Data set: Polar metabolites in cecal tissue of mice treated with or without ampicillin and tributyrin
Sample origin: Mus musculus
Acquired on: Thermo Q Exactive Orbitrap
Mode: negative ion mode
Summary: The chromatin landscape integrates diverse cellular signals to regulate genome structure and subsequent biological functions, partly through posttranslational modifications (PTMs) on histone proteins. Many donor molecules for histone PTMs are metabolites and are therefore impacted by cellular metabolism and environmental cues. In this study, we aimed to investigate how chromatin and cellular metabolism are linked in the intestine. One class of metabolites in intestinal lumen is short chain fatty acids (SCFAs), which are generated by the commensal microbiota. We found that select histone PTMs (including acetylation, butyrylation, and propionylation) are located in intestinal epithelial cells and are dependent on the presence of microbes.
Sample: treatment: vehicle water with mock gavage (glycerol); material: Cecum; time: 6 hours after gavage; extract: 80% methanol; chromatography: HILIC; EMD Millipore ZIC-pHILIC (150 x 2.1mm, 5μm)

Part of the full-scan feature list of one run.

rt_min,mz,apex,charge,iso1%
4.32,130.041,3.3e5,-,-
4.32,159.068,2.8e5,-,-
4.32,148.052,2.4e5,-,-
4.32,136.052,2.2e5,-,-
4.32,150.067,2.1e5,-,-
4.32,105.046,2.1e5,-,-
4.32,122.036,2.0e5,-,-
4.32,108.057,1.8e5,-,-
4.32,172.063,1.7e5,-,-
4.32,60.977,1.4e5,-,-
4.32,72.992,1.4e5,-,-
4.32,161.083,1.2e5,-,-
4.32,149.047,1.1e5,-,-
4.32,79.957,1.0e5,-,-
4.32,104.026,1.0e5,-,-
4.32,93.010,8.9e4,-,-
4.32,108.040,8.6e4,-,-
4.32,61.009,8.6e4,-,-
4.32,140.047,8.5e4,-,-
4.32,135.031,8.2e4,-,-
4.32,225.089,7.7e4,-,-
4.32,184.063,7.4e4,-,-
4.32,200.094,5.7e4,-,-
4.32,158.047,5.4e4,-,-
4.32,133.060,5.3e4,-,-
4.32,202.073,4.8e4,-,-
4.32,137.047,4.0e4,-,-
4.32,119.036,3.8e4,-,-
4.32,132.020,3.6e4,-,-
4.32,189.038,3.6e4,-,-
4.32,111.039,3.5e4,-,-
4.33,584.054,2.7e5,1,22
4.33,588.047,1.1e5,1,22
4.35,213.964,7.8e4,-,-
4.35,196.011,3.8e4,-,-
4.36,849.549,1.0e5,-,-
4.38,109.029,1.4e5,-,-
4.38,248.093,6.5e4,-,-
4.38,189.986,4.6e4,-,-
4.41,72.991,1.8e5,-,-
4.41,61.008,1.4e5,-,-
4.42,831.504,2.2e5,-,-
4.42,847.535,1.7e5,1,49
4.42,845.518,5.1e4,-,-
4.44,131.036,3.5e5,-,-
4.44,239.997,3.4e5,-,-
4.44,118.041,3.4e5,-,-
4.44,82.030,3.3e5,-,-
4.44,159.068,2.7e5,-,-
4.44,147.068,2.7e5,-,-
4.44,157.052,2.6e5,-,-
4.44,171.068,2.5e5,-,-
4.44,122.036,2.4e5,-,-
4.44,163.063,2.3e5,-,-
4.44,186.078,2.2e5,-,-
4.44,124.052,2.2e5,-,-
4.44,120.901,1.9e5,-,-
4.44,173.083,1.8e5,-,-
4.44,138.067,1.7e5,-,-
4.44,134.072,1.7e5,-,-
4.44,172.063,1.5e5,-,-
4.44,144.057,1.3e5,-,-
4.44,116.025,1.3e5,-,-
4.44,162.894,1.2e5,-,-
4.44,177.078,1.1e5,-,-
4.44,213.089,1.1e5,-,-
4.44,175.063,1.1e5,-,-
4.44,198.079,1.0e5,-,-
4.44,135.068,1.0e5,-,-
4.44,162.079,9.5e4,-,-
4.44,162.067,8.7e4,-,-
4.44,174.078,8.5e4,-,-
4.44,200.094,7.5e4,-,-
4.44,190.073,7.2e4,-,-
4.44,94.041,7.0e4,-,-
4.44,202.073,7.0e4,-,-
4.44,148.063,6.9e4,-,-
4.44,146.036,6.8e4,-,-
4.44,184.063,6.7e4,-,-
4.44,160.063,6.4e4,-,-
4.44,150.031,6.2e4,-,-
4.44,225.089,6.2e4,-,-
4.44,173.047,5.9e4,-,-
4.44,158.072,5.8e4,-,-
4.44,152.047,5.7e4,-,-
4.44,212.094,5.5e4,-,-
4.44,216.089,5.4e4,-,-
4.44,135.056,5.2e4,-,-
4.44,210.079,5.1e4,-,-
4.44,100.041,4.9e4,-,-
4.44,160.052,4.9e4,-,-
4.44,79.030,4.9e4,-,-
4.44,164.083,4.6e4,-,-
4.44,188.094,4.6e4,-,-
4.44,151.062,4.4e4,-,-
4.44,111.056,4.2e4,-,-
4.44,156.057,3.7e4,-,-
4.44,142.041,3.7e4,-,-
4.44,89.015,3.7e4,-,-
4.45,832.511,2.2e5,-,-
4.45,821.519,8.4e4,-,-
4.45,819.504,3.9e4,-,-
4.47,160.897,1.2e5,-,-
4.47,215.093,7.9e4,-,-
4.47,84.020,5.3e4,-,-
4.47,122.000,4.4e4,-,-
4.47,164.891,3.8e4,-,-
4.50,61.009,1.2e5,-,-
4.50,80.026,4.5e4,-,-
4.51,808.512,3.1e5,1,46
4.51,807.504,2.8e5,-,-
4.51,815.563,9.0e4,-,-
4.51,744.520,7.2e4,1,45
4.51,583.040,5.9e4,-,-
4.51,805.489,5.3e4,-,-
4.51,581.043,5.0e4,1,33
4.51,473.282,4.6e4,-,-
4.51,820.510,4.5e4,-,-
4.51,796.514,4.4e4,-,-
4.57,230.997,1.0e5,-,-
4.57,137.987,4.5e4,-,-
4.57,238.109,4.4e4,-,-
4.57,758.570,5.7e4,1,42
4.57,576.048,4.4e4,-,-
4.57,578.045,3.8e4,-,-
4.60,145.087,3.3e5,1,9
4.60,293.176,9.9e4,-,-
4.60,235.121,4.9e4,-,-
4.60,127.113,4.6e4,-,-
4.60,205.108,3.9e4,-,-
4.60,209.013,3.6e4,-,-
4.60,208.073,3.4e4,-,-
4.60,806.499,1.2e5,-,-
4.60,843.596,8.3e4,1,70
4.60,723.492,5.4e4,-,-
4.60,632.466,3.5e4,-,-
4.63,181.018,5.2e4,-,-
4.63,139.007,5.0e4,-,-
4.63,167.002,4.3e4,-,-
4.63,229.998,4.3e4,-,-
4.63,219.124,3.6e4,-,-
4.63,183.033,3.4e4,-,-
4.63,763.562,3.3e5,-,-
4.63,848.602,1.4e5,1,55
4.63,593.371,1.4e5,2,57
4.63,816.576,1.1e5,-,-
4.63,592.866,7.0e4,-,-
4.63,759.503,5.6e4,-,-
4.63,606.379,3.9e4,-,-
4.66,209.990,7.6e4,-,-
4.66,94.030,6.9e4,-,-
4.66,303.091,4.7e4,-,-
4.66,115.004,4.7e4,-,-
4.66,155.071,4.5e4,-,-
4.66,842.592,1.3e5,-,-
4.66,855.594,1.2e5,-,-
4.66,782.499,9.3e4,1,54
4.66,871.594,7.2e4,1,79
4.66,765.570,6.0e4,-,-
4.66,866.593,5.5e4,1,49
4.69,72.993,7.5e4,-,-
4.69,258.117,5.6e4,-,-
4.69,101.036,5.1e4,-,-
4.69,130.962,4.0e4,-,-
4.69,383.044,3.4e4,-,-
4.69,784.514,2.3e5,1,45
4.69,603.027,1.3e5,1,25
4.69,843.558,8.7e4,-,-
4.69,817.580,6.7e4,-,-
4.69,580.363,4.7e4,-,-
4.69,488.142,4.5e4,-,-
4.72,135.945,1.8e5,-,-
4.72,159.103,1.8e5,-,-
4.72,135.057,4.3e4,-,-
4.72,149.011,4.2e4,-,-
4.72,730.376,1.9e5,1,39
4.72,592.364,1.7e5,-,-
4.72,594.378,1.3e5,-,-
4.72,857.676,4.3e4,-,-
4.75,121.052,3.7e5,-,-
4.75,280.122,3.5e5,1,13
4.75,120.057,3.4e5,1,7
4.75,133.052,3.3e5,-,-
4.75,131.036,2.9e5,-,-
4.75,257.140,2.8e5,1,12
4.75,147.068,2.3e5,-,-
4.75,159.067,2.1e5,-,-
4.75,122.036,1.9e5,-,-
4.75,105.046,1.8e5,-,-
4.75,157.052,1.8e5,-,-
4.75,186.079,1.7e5,-,-
4.75,163.063,1.6e5,-,-
4.75,96.057,1.6e5,-,-
4.75,108.020,1.6e5,-,-
4.75,81.046,1.5e5,-,-
4.75,150.067,1.5e5,-,-
4.75,108.057,1.4e5,-,-
4.75,134.072,1.4e5,-,-
4.75,172.063,1.3e5,-,-
4.75,97.005,1.3e5,-,-
4.75,173.083,1.2e5,-,-
4.75,90.010,1.1e5,-,-
4.75,149.047,1.1e5,-,-
4.75,61.008,1.1e5,-,-
4.75,135.068,1.1e5,-,-
4.75,144.057,1.1e5,-,-
4.75,175.062,1.1e5,-,-
4.75,79.957,1.1e5,-,-
4.75,198.079,1.0e5,-,-
4.75,213.089,9.8e4,-,-
4.75,98.036,9.5e4,-,-
4.75,204.124,9.4e4,-,-
4.75,162.079,9.3e4,-,-
4.75,104.026,8.7e4,-,-
4.75,137.941,8.5e4,-,-
4.75,177.078,8.4e4,-,-
4.75,162.067,7.8e4,-,-
4.75,189.078,7.5e4,-,-
4.75,146.036,7.3e4,-,-
4.75,314.101,6.7e4,-,-
4.75,191.058,6.3e4,-,-
4.75,190.074,6.3e4,-,-
4.75,110.044,6.2e4,-,-
4.75,85.004,6.0e4,-,-
4.75,123.020,6.0e4,-,-
4.75,200.094,5.5e4,-,-
4.75,166.062,4.9e4,-,-
4.75,119.062,4.6e4,-,-
4.75,437.268,4.3e4,-,-
4.75,158.072,3.8e4,-,-
4.75,109.004,3.5e4,-,-
4.75,463.283,3.3e5,-,-
4.75,438.271,2.0e5,-,-
4.75,628.326,1.6e5,1,46
4.75,582.376,7.7e4,1,37
4.75,496.280,7.4e4,-,-
4.75,546.394,6.7e4,-,-
4.75,865.505,5.0e4,-,-
4.75,596.394,4.9e4,-,-
4.75,598.374,4.7e4,-,-
4.75,610.372,4.4e4,-,-
4.75,728.361,4.3e4,-,-
4.75,857.609,3.9e4,-,-
4.78,315.127,3.2e5,2,26
4.78,107.025,2.3e5,-,-
4.78,171.067,2.2e5,-,-
4.78,148.052,2.1e5,-,-
4.78,232.065,1.8e5,-,-
4.78,181.026,9.6e4,-,-
4.78,116.026,9.3e4,-,-
4.78,94.005,8.0e4,-,-
4.78,135.031,7.1e4,-,-
4.78,119.036,5.0e4,-,-
4.78,133.041,4.7e4,-,-
4.78,201.089,4.0e4,-,-
4.78,435.275,3.8e4,-,-
4.78,604.326,3.6e5,1,37
4.78,570.342,2.6e5,1,24
4.78,612.332,2.4e5,-,-
4.78,522.357,2.4e5,1,33
4.78,551.304,2.2e5,1,51
4.78,702.345,2.0e5,1,35
4.78,482.120,1.7e5,-,-
4.78,590.348,1.5e5,1,60
4.78,606.342,1.3e5,1,35
4.78,461.268,1.2e5,-,-
4.78,492.310,1.1e5,-,-
4.78,459.252,9.6e4,1,48
4.78,444.334,6.4e4,-,-
4.78,530.302,5.4e4,-,-
4.78,602.310,4.2e4,-,-
4.78,450.094,4.0e4,-,-
4.81,308.119,3.5e5,2,26
4.81,315.109,3.4e5,2,29
4.81,154.087,3.3e5,-,-
4.81,204.981,3.2e5,-,-
4.81,162.903,3.1e5,-,-
4.81,208.065,2.9e5,-,-
4.81,164.900,2.5e5,-,-
4.81,95.025,2.5e5,-,-
4.81,111.009,2.1e5,-,-
4.81,277.129,2.0e5,1,12
4.81,409.236,1.8e5,-,-
4.81,247.028,1.7e5,-,-
4.81,203.093,1.5e5,-,-
4.81,322.099,1.4e5,-,-
4.81,389.270,1.4e5,1,33
4.81,322.117,1.3e5,2,38
4.81,175.098,1.3e5,-,-
4.81,211.061,1.1e5,-,-
4.81,331.249,1.1e5,-,-
4.81,127.001,1.0e5,-,-
4.81,213.077,8.9e4,-,-
4.81,199.098,8.4e4,-,-
4.81,325.202,7.7e4,-,-
4.81,216.034,7.6e4,-,-
4.81,80.965,6.5e4,-,-
4.81,218.049,6.5e4,-,-
4.81,211.098,4.8e4,-,-
4.81,203.057,3.7e4,-,-
4.81,485.328,3.6e5,1,27
4.81,554.313,3.5e5,1,33
4.81,565.285,3.3e5,1,37
4.81,526.315,2.9e5,1,25
4.81,485.291,2.9e5,1,23
4.81,531.300,2.8e5,1,34
4.81,506.325,2.7e5,1,23
4.81,563.268,2.4e5,-,-
4.81,697.358,2.1e5,1,32
4.81,631.350,1.9e5,1,43
4.81,524.335,1.8e5,-,-
4.81,759.520,1.7e5,-,-
4.81,517.316,1.7e5,1,51
4.81,468.250,1.5e5,-,-
4.81,552.368,1.3e5,1,48
4.81,586.316,1.3e5,-,-
4.81,562.315,1.2e5,-,-
4.81,822.529,1.1e5,1,41
4.81,451.090,9.4e4,-,-
4.81,455.247,8.7e4,-,-
4.81,816.540,8.6e4,-,-
4.81,443.317,8.5e4,-,-
4.81,820.513,8.1e4,-,-
4.81,552.331,8.0e4,-,-
4.81,520.340,7.7e4,-,-
4.81,570.038,7.3e4,-,-
4.81,781.504,7.1e4,-,-
4.81,567.300,6.8e4,-,-
4.81,463.343,6.8e4,-,-
4.81,805.504,6.8e4,-,-
4.81,439.272,6.6e4,-,-
4.81,725.389,5.9e4,-,-
4.81,578.309,5.6e4,-,-
4.81,518.362,5.6e4,-,-
4.81,551.269,4.7e4,-,-
4.81,505.353,4.2e4,-,-
4.84,205.035,3.6e5,-,-
4.84,241.072,3.4e5,2,19
4.84,112.986,3.2e5,-,-
4.84,157.087,3.1e5,-,-
4.84,436.283,2.8e5,-,-
4.84,249.078,2.7e5,2,41
4.84,181.992,2.6e5,-,-
4.84,228.160,2.4e5,-,-
4.84,359.190,2.3e5,-,-
4.84,72.991,2.2e5,-,-
4.84,137.028,2.1e5,-,-
4.84,160.040,2.1e5,-,-
4.84,83.014,2.0e5,-,-
4.84,220.077,2.0e5,-,-
4.84,143.071,1.9e5,-,-
4.84,282.139,1.9e5,-,-
4.84,110.025,1.9e5,-,-
4.84,225.113,1.9e5,-,-
4.84,201.077,1.8e5,-,-
4.84,173.046,1.7e5,-,-
4.84,127.077,1.7e5,-,-
4.84,121.030,1.5e5,-,-
4.84,187.098,1.4e5,-,-
4.84,138.020,1.4e5,-,-
4.84,281.131,1.4e5,-,-
4.84,133.992,1.4e5,-,-
4.84,323.125,1.4e5,2,27
4.84,87.009,1.3e5,-,-
4.84,185.082,1.2e5,-,-
4.84,125.061,1.1e5,-,-
4.84,289.129,1.1e5,-,-
4.84,113.061,1.1e5,-,-
4.84,151.040,1.1e5,-,-
4.84,262.096,1.1e5,-,-
4.84,324.133,1.0e5,-,-
4.84,342.229,9.1e4,-,-
4.84,283.155,9.1e4,-,-
4.84,152.072,9.1e4,-,-
4.84,327.218,9.0e4,-,-
4.84,199.061,8.6e4,-,-
4.84,172.098,8.3e4,-,-
4.84,241.108,8.2e4,-,-
4.84,348.149,8.1e4,-,-
4.84,170.082,7.9e4,-,-
4.84,291.145,7.7e4,-,-
4.84,409.060,7.7e4,-,-
4.84,161.083,7.6e4,-,-
4.84,217.108,7.1e4,-,-
4.84,141.056,7.1e4,-,-
4.84,316.213,6.5e4,-,-
4.84,127.040,6.4e4,-,-
4.84,275.150,6.3e4,-,-
4.84,197.082,6.3e4,-,-
4.84,208.986,6.3e4,-,-
4.84,261.134,6.2e4,-,-
4.84,345.228,6.2e4,-,-
4.84,143.035,5.9e4,-,-
4.84,259.119,5.9e4,-,-
4.84,211.134,5.9e4,-,-
4.84,231.088,5.9e4,-,-
4.84,178.051,5.6e4,-,-
4.84,316.135,5.6e4,-,-
4.84,169.051,5.4e4,-,-
4.84,185.046,5.2e4,-,-
